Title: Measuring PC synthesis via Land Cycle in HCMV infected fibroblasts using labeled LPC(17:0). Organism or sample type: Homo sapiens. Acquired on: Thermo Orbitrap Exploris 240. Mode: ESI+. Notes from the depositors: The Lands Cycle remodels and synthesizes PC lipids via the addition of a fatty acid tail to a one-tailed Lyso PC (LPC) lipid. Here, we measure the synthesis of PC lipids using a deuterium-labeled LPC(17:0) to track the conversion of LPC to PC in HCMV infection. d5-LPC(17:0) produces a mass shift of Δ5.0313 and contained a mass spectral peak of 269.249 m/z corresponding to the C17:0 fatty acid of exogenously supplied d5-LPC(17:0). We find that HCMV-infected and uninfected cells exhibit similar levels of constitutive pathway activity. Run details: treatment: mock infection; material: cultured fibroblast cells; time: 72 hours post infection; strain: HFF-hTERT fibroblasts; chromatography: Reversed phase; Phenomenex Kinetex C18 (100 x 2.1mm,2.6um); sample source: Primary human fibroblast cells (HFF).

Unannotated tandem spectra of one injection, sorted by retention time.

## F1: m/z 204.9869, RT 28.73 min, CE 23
[204.987, 100]
[88.978, 14]
[51.066, 12]
[189.168, 12]
[133.124, 11]
[113.967, 11]
[102.906, 11]

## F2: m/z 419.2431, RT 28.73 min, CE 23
[88.978, 100]
[286.067, 96]
[256.270, 96]
[395.338, 91]
[303.894, 86]
[117.137, 84]

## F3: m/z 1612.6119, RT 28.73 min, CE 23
[202.090, 100]
[1189.094, 74]
[632.995, 68]
[187.324, 63]

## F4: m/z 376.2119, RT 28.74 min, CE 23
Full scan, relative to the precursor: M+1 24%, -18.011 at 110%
[202.089, 100]
[291.266, 73]
[88.095, 70]
[88.978, 68]
[71.937, 65]

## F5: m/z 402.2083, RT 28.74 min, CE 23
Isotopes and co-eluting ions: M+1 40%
[228.963, 100]
[202.090, 40]
[304.788, 23]
[80.033, 19]
[233.910, 18]

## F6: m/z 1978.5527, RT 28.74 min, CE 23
[940.826, 100]
[1866.348, 97]
[637.852, 96]
[970.022, 88]
[887.259, 83]
[159.302, 78]
[414.410, 78]

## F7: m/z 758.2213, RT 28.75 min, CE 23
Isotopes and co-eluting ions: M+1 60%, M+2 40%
[299.062, 100]
[429.089, 64]
[503.107, 54]
[359.028, 45]
[281.051, 43]
[355.070, 42]
[415.036, 40]
[239.095, 21]
[221.085, 18]
[167.055, 13]
[149.045, 12]
[295.103, 8]
[202.089, 8]
[758.220, 8]
[80.948, 7]
[504.110, 7]
[225.043, 6]
[511.820, 5]
[185.232, 5]

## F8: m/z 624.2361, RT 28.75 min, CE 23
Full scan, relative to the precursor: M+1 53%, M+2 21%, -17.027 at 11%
[254.013, 100]
[117.099, 95]
[228.965, 90]
[258.979, 78]
[516.772, 76]
[182.207, 72]
[294.267, 68]
[197.000, 65]

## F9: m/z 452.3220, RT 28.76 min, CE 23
[55.711, 100]
[62.562, 94]
[52.918, 87]
[191.482, 87]
[65.383, 86]
[51.471, 86]
[68.723, 81]
[66.485, 80]
[201.838, 79]
[91.213, 79]
[51.630, 79]
[294.169, 75]

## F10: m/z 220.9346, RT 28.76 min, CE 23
[90.977, 100]
[88.978, 20]
[62.044, 19]

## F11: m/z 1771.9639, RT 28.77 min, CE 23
[228.958, 100]
[228.973, 80]
[202.089, 71]
[648.420, 51]
[290.419, 47]
[372.547, 46]
[689.147, 46]
[830.172, 45]
[1263.861, 45]
[1144.112, 44]
[245.940, 43]
[536.319, 42]
[390.504, 42]
[197.023, 40]
[202.559, 40]
[813.019, 40]
[687.908, 39]
[310.882, 39]

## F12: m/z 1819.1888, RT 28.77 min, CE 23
[1173.080, 100]
[179.240, 87]
[586.475, 86]
[205.461, 85]
[370.746, 82]
[249.239, 78]
[162.629, 78]
[211.264, 76]
[261.952, 75]
[261.079, 71]
[226.966, 70]
[232.475, 70]
